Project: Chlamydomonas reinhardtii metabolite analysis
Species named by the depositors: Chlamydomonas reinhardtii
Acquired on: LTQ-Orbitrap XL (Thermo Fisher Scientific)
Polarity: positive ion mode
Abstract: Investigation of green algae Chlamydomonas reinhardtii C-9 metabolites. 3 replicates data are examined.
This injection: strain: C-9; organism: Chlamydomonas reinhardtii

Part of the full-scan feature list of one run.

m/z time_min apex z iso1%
182.0713 11.79 1.4e5 - -
357.2131 11.79 4.0e4 - -
165.0577 11.79 3.3e4 - -
891.2688 11.79 3.2e4 - -
187.1076 11.83 4.1e4 - -
626.3259 11.83 3.3e4 - -
182.0891 11.87 2.0e5 - -
325.0879 11.87 1.6e5 - -
840.3024 11.87 1.2e5 1 35
182.0926 11.87 1.2e5 - -
190.0125 11.87 8.8e4 - -
182.0648 11.87 8.2e4 - -
182.0976 11.87 7.7e4 - -
182.0594 11.87 5.4e4 - -
343.1974 11.87 4.8e4 - -
587.6372 11.87 4.3e4 - -
182.0612 11.87 4.1e4 - -
426.6544 11.87 3.6e4 - -
182.1136 11.87 3.2e4 - -
1115.5541 11.87 3.2e4 - -
287.1110 11.87 3.2e4 - -
332.1815 11.91 2.1e5 1 13
454.1553 11.91 1.8e5 - -
961.4643 11.91 1.5e5 2 123
235.1763 11.91 1.0e5 - -
304.1032 11.91 9.7e4 - -
241.2035 11.91 8.3e4 - -
786.2791 11.91 8.1e4 - -
657.2113 11.91 8.1e4 - -
874.4440 11.91 7.7e4 - -
182.0525 11.91 4.7e4 - -
182.1090 11.91 3.8e4 - -
896.9306 11.91 3.7e4 - -
501.1664 11.91 3.6e4 - -
398.1240 11.95 2.0e5 - -
152.0613 11.95 1.9e5 - -
1252.7457 11.95 1.0e5 1 94
153.0406 11.95 6.3e4 - -
333.1556 11.95 6.0e4 - -
544.2975 11.95 5.6e4 - -
359.2288 11.95 5.5e4 - -
152.0518 11.99 2.0e5 - -
292.1291 11.99 1.1e5 - -
515.3186 11.99 8.7e4 - -
152.0662 11.99 7.2e4 - -
152.0420 11.99 5.0e4 - -
587.3036 12.03 5.4e4 - -
378.0456 12.03 4.7e4 - -
897.4321 12.03 4.1e4 - -
810.4436 12.07 6.7e4 1 39
1489.7897 12.07 4.5e4 1 62
251.1059 12.12 9.2e4 - -
293.2335 12.12 7.9e4 - -
1051.5311 12.12 7.7e4 1 54
745.3985 12.12 5.4e4 2 97
331.1974 12.12 4.9e4 - -
324.1553 12.12 3.2e4 - -
476.2714 12.18 1.6e5 1 23
272.1604 12.18 9.6e4 - -
279.1008 12.18 7.5e4 - -
348.1263 12.18 4.4e4 - -
541.9489 12.18 3.7e4 - -
168.9896 12.18 3.2e4 - -
229.1183 12.23 8.3e4 - -
157.0971 12.23 6.1e4 - -
726.3596 12.23 4.1e4 1 53
435.1669 12.23 3.4e4 - -
1136.5833 12.23 3.4e4 1 49
541.6149 12.28 1.4e5 - -
403.2549 12.28 1.4e5 1 21
319.1400 12.28 1.2e5 - -
290.1710 12.28 1.1e5 1 15
206.1022 12.28 6.1e4 - -
535.2701 12.34 5.3e4 - -
1163.5369 12.34 4.3e4 2 181
1226.3180 12.34 3.3e4 1 89
318.1659 12.39 1.1e5 - -
517.2325 12.44 1.1e5 1 21
1218.8080 12.44 8.2e4 1 35
265.0852 12.44 6.5e4 - -
375.2237 12.44 6.4e4 - -
387.2236 12.44 3.9e4 - -
232.1292 12.44 3.8e4 - -
398.1655 12.44 3.6e4 - -
307.0324 12.44 3.5e4 - -
844.2611 12.50 9.5e4 1 52
586.9692 12.50 9.3e4 - -
258.1811 12.50 8.5e4 - -
420.1475 12.50 4.4e4 - -
1253.5314 12.50 3.3e4 1 84
1113.8784 12.50 3.2e4 - -
609.2554 12.55 3.4e4 1 45
1216.7597 12.60 1.9e5 1 65
231.1339 12.60 1.3e5 - -
922.4517 12.60 7.1e4 1 39
609.3018 12.60 4.0e4 1 31
836.2706 12.60 3.7e4 1 43
216.0978 12.66 4.9e4 - -
308.0909 12.66 4.4e4 - -
150.0199 12.66 3.2e4 - -
1186.5630 12.71 6.8e4 1 59
241.0437 12.71 5.3e4 - -
220.5574 12.71 5.3e4 - -
362.1920 12.71 4.5e4 - -
258.1084 12.71 4.4e4 - -
461.1179 12.71 3.8e4 - -
235.1693 12.71 3.2e4 - -
290.0755 12.76 9.7e4 - -
192.0553 12.76 9.7e4 - -
249.0325 12.76 9.6e4 - -
317.1818 12.76 7.2e4 - -
282.0869 12.76 6.4e4 - -
163.0601 12.76 5.8e4 - -
230.0693 12.76 5.0e4 - -
383.1156 12.76 3.7e4 - -
171.5254 12.76 3.5e4 - -
212.5686 12.76 3.4e4 - -
1386.8116 12.76 3.2e4 - -
336.1222 12.82 9.5e4 - -
551.8531 12.82 7.0e4 - -
179.5141 12.82 6.2e4 - -
923.8740 12.82 5.7e4 3 92
593.7849 12.82 5.5e4 2 54
203.0526 12.82 5.1e4 - -
279.0475 12.82 4.7e4 - -
189.1234 12.82 4.4e4 - -
261.0369 12.82 3.4e4 - -
368.0365 12.87 9.5e4 - -
160.0968 12.87 7.7e4 - -
1384.8061 12.87 7.5e4 2 153
175.1441 12.87 6.6e4 - -
810.4586 12.87 4.2e4 2 110
609.2558 12.87 3.9e4 - -
982.9392 12.87 3.2e4 2 88
235.1857 12.92 7.4e4 1 21
378.0428 12.92 6.5e4 - -
475.6471 12.92 4.6e4 2 60
376.0273 12.92 3.7e4 - -
304.1502 12.92 3.6e4 - -
559.3083 12.92 3.5e4 - -
376.0492 12.92 3.4e4 - -
311.1236 12.97 1.3e5 1 11
235.1869 12.97 6.4e4 1 25
1182.6732 12.97 6.0e4 - -
310.1396 12.97 4.2e4 - -
314.1821 13.02 7.3e4 - -
659.3179 13.02 5.9e4 - -
382.1607 13.02 4.1e4 - -
908.3921 13.02 4.0e4 2 64
231.0976 13.07 1.5e5 - -
278.1168 13.07 1.1e5 - -
266.0399 13.07 1.1e5 - -
248.0318 13.07 8.5e4 - -
291.9068 13.07 4.0e4 - -
240.9249 13.13 4.6e4 - -
177.9576 13.13 3.2e4 - -
237.0903 13.18 1.6e5 - -
161.0921 13.18 9.1e4 - -
320.1816 13.18 4.6e4 - -
859.4034 13.23 1.6e5 1 40
843.4540 13.23 9.5e4 1 51
838.2868 13.23 8.0e4 1 45
263.1060 13.23 7.1e4 - -
162.1126 13.23 7.0e4 - -
1204.6550 13.23 6.4e4 - -
216.1706 13.23 6.1e4 - -
860.9068 13.23 4.2e4 - -
235.1885 13.23 3.8e4 - -
272.1240 13.27 2.1e5 - -
217.1295 13.27 1.7e5 - -
407.1424 13.27 1.7e5 - -
164.0709 13.27 1.6e5 - -
164.0693 13.27 1.5e5 - -
164.1096 13.27 1.4e5 - -
1109.6623 13.27 9.6e4 1 94
235.1758 13.27 7.6e4 - -
164.1433 13.27 7.0e4 - -
1081.2193 13.27 6.9e4 - -
621.1069 13.27 6.6e4 - -
194.1175 13.27 6.3e4 - -
818.9137 13.27 6.0e4 - -
236.1777 13.27 6.0e4 - -
164.1456 13.27 5.5e4 - -
297.1078 13.27 5.0e4 - -
164.0345 13.27 4.5e4 - -
234.9565 13.27 3.9e4 - -
322.1067 13.27 3.1e4 - -
276.1553 13.31 1.3e5 - -
1080.8855 13.31 1.2e5 - -
284.1605 13.31 1.0e5 - -
164.3357 13.31 9.3e4 - -
845.9331 13.31 9.1e4 - -
337.1478 13.31 8.5e4 - -
425.1432 13.31 8.0e4 - -
784.1911 13.31 7.5e4 - -
810.3869 13.31 7.3e4 1 43
1081.5533 13.31 5.7e4 - -
1080.2173 13.31 5.7e4 - -
309.9854 13.31 5.1e4 - -
307.9890 13.31 5.0e4 - -
380.0415 13.31 4.9e4 - -
163.6048 13.31 4.7e4 - -
778.4877 13.31 4.7e4 - -
609.2620 13.31 4.6e4 - -
1717.7998 13.31 4.5e4 1 72
990.4354 13.31 4.2e4 - -
160.0969 13.31 4.0e4 - -
239.9355 13.31 3.9e4 - -
875.4451 13.31 3.6e4 - -
1114.5518 13.31 3.5e4 2 180
257.1623 13.35 1.7e5 - -
425.1528 13.35 1.3e5 - -
523.1298 13.35 9.3e4 - -
264.0164 13.35 9.0e4 - -
164.3051 13.35 7.8e4 - -
186.0737 13.35 7.3e4 - -
479.0723 13.35 6.3e4 - -
389.2027 13.35 6.2e4 - -
163.8478 13.35 5.6e4 - -
1123.7174 13.35 5.1e4 - -
878.3771 13.35 5.0e4 - -
198.7799 13.35 4.9e4 - -
1893.0398 13.35 3.7e4 - -
879.4475 13.35 3.3e4 - -
643.0887 13.35 3.3e4 - -
890.9391 13.35 3.3e4 - -
770.1554 13.39 2.1e5 - -
233.1132 13.39 2.0e5 - -
251.0695 13.39 2.0e5 - -
182.9851 13.39 1.5e5 - -
1127.6900 13.39 9.7e4 - -
311.1325 13.39 9.0e4 - -
989.9342 13.39 8.7e4 - -
671.2037 13.39 8.2e4 - -
513.2011 13.39 8.0e4 - -
397.0481 13.39 7.2e4 - -
497.1742 13.39 6.3e4 - -
940.9457 13.39 6.2e4 2 109
163.8783 13.39 6.1e4 - -
918.2277 13.39 5.4e4 - -
1112.8755 13.39 5.1e4 3 133
175.5302 13.39 5.1e4 - -
933.2408 13.39 5.0e4 - -
842.1766 13.39 4.8e4 - -
595.1510 13.39 4.4e4 - -
868.1318 13.39 4.4e4 - -
248.0440 13.39 4.0e4 - -
164.3130 13.39 3.4e4 - -
517.0964 13.39 3.4e4 - -
164.0800 13.42 2.1e5 2 23
255.1074 13.42 2.1e5 - -
531.0756 13.42 1.1e5 - -
1080.5516 13.42 8.7e4 - -
810.4469 13.42 6.1e4 2 84
315.9877 13.42 5.7e4 - -
629.0526 13.42 4.8e4 - -
1113.5448 13.42 4.4e4 - -
334.0897 13.42 4.4e4 - -
591.2098 13.42 4.2e4 - -
265.0228 13.42 4.2e4 - -
293.0633 13.42 3.6e4 - -
173.0783 13.42 3.3e4 - -
607.0709 13.46 1.1e5 - -
353.0843 13.46 6.5e4 - -
303.1662 13.46 5.3e4 - -
163.1329 13.46 4.3e4 - -
272.1338 13.46 4.2e4 - -
193.9300 13.46 4.0e4 - -
454.0482 13.46 4.0e4 - -
291.9068 13.46 3.6e4 - -
633.2013 13.46 3.3e4 - -
264.1012 13.50 9.9e4 - -
291.0214 13.50 5.4e4 - -
163.0602 13.50 4.0e4 - -
170.0246 13.50 3.6e4 - -
276.0164 13.50 3.5e4 - -
184.1120 13.50 3.2e4 - -
399.0808 13.50 3.1e4 - -
159.0252 13.55 2.0e5 - -
200.0441 13.55 1.7e5 - -
365.2909 13.55 1.3e5 - -
367.9912 13.55 1.1e5 - -
192.0553 13.55 9.4e4 - -
290.0758 13.55 9.4e4 - -
208.0303 13.55 8.4e4 - -
870.8960 13.55 6.6e4 - -
443.9863 13.55 6.4e4 - -
332.9668 13.55 5.8e4 - -
312.1301 13.55 5.1e4 - -
810.4522 13.55 4.6e4 - -
895.9154 13.55 4.1e4 - -
1231.8044 13.55 4.1e4 - -
354.0117 13.55 4.1e4 - -
810.8833 13.55 4.0e4 - -
219.1339 13.55 3.4e4 - -
570.0366 13.55 3.4e4 - -
203.0525 13.60 1.6e5 - -
383.1158 13.60 1.1e5 - -
378.0806 13.60 1.0e5 - -
225.0345 13.60 9.3e4 - -
1401.7887 13.60 8.5e4 - -
362.0858 13.60 8.5e4 - -
395.0324 13.60 6.5e4 - -
187.5003 13.60 5.5e4 - -
279.0474 13.60 5.1e4 - -
1051.5938 13.60 3.6e4 2 133
1123.7382 13.60 3.5e4 - -
334.1608 13.60 3.3e4 - -
258.1447 13.64 8.3e4 - -
1402.4568 13.64 8.2e4 1 20
272.1912 13.64 4.8e4 - -
465.9682 13.64 3.2e4 - -
173.0557 13.64 3.2e4 - -
227.0314 13.70 4.3e4 - -
1408.7810 13.70 4.1e4 3 176
347.1924 13.70 4.1e4 - -
435.1178 13.70 3.8e4 - -
442.9702 13.70 3.5e4 - -
214.9691 13.74 1.5e5 - -
283.0416 13.74 1.3e5 - -
1402.1230 13.74 9.1e4 1 36
173.0209 13.74 6.4e4 - -
1402.7914 13.74 6.4e4 - -
1051.8441 13.74 5.3e4 - -
551.3515 13.74 5.0e4 - -
1232.8079 13.74 3.4e4 - -
457.1117 13.77 8.3e4 1 19
310.1396 13.77 7.2e4 - -
312.9459 13.77 6.9e4 - -
245.1130 13.77 6.5e4 - -
334.9278 13.77 6.0e4 - -
284.1216 13.77 4.0e4 - -
1401.4542 13.77 3.8e4 - -
1132.7384 13.77 3.5e4 1 68
162.0761 13.81 8.4e4 - -
381.1741 13.81 8.2e4 - -
457.0390 13.81 4.2e4 - -
555.0158 13.81 3.4e4 - -
227.1025 13.81 3.4e4 - -
248.0699 13.85 2.1e5 1 9
435.0568 13.85 9.2e4 - -
269.1130 13.85 7.7e4 - -
1125.5425 13.85 7.0e4 2 126
866.3907 13.85 5.3e4 2 104
202.0062 13.85 5.2e4 - -
1431.4701 13.85 5.0e4 - -
479.2223 13.85 4.6e4 - -
829.3922 13.85 4.4e4 2 105
1217.5547 13.85 4.1e4 - -
292.0336 13.85 3.7e4 - -
1191.6662 13.85 3.6e4 1 55
1432.1400 13.85 3.4e4 - -
919.3827 13.85 3.3e4 1 81
1416.4435 13.85 3.2e4 - -
167.0127 13.91 8.3e4 - -
269.9936 13.91 6.8e4 - -
843.4540 13.91 6.6e4 1 75
382.8655 13.91 5.8e4 - -
524.1048 13.91 5.2e4 - -
1431.8052 13.91 4.6e4 - -
1417.1116 13.91 4.4e4 - -
480.8424 13.91 3.5e4 - -
239.1001 13.91 3.4e4 - -
253.9777 13.91 3.2e4 - -
369.1607 13.95 8.9e4 - -
414.0906 13.95 8.7e4 - -
780.3863 13.95 8.4e4 1 29
259.1285 13.95 8.0e4 - -
870.3943 13.95 7.2e4 1 37
171.0625 13.95 7.2e4 - -
276.1031 13.95 6.2e4 - -
939.4781 13.95 4.7e4 - -
258.1189 13.99 6.4e4 - -
352.2441 13.99 5.2e4 - -
258.1244 14.03 1.7e5 - -
425.1764 14.03 7.5e4 - -
596.0257 14.03 4.9e4 - -
697.2355 14.03 4.8e4 - -
493.2353 14.03 4.0e4 - -
577.2341 14.03 3.5e4 - -
864.3902 14.07 1.1e5 1 29
447.1583 14.07 6.7e4 - -
236.1310 14.07 6.5e4 - -
232.1292 14.07 6.4e4 - -
687.3400 14.07 6.1e4 - -
328.1477 14.07 5.8e4 - -
450.1110 14.07 4.3e4 - -
927.9863 14.07 4.0e4 2 117
236.1284 14.07 3.6e4 - -
307.9904 14.07 3.3e4 - -
158.0650 14.07 3.2e4 - -
236.1627 14.07 3.2e4 - -
476.0668 14.11 1.4e5 - -
493.2889 14.11 1.2e5 - -
493.2559 14.11 1.2e5 - -
237.1466 14.11 1.2e5 - -
963.5575 14.11 7.2e4 - -
711.2090 14.11 6.7e4 - -
493.2407 14.11 6.4e4 - -
493.3002 14.11 5.6e4 - -
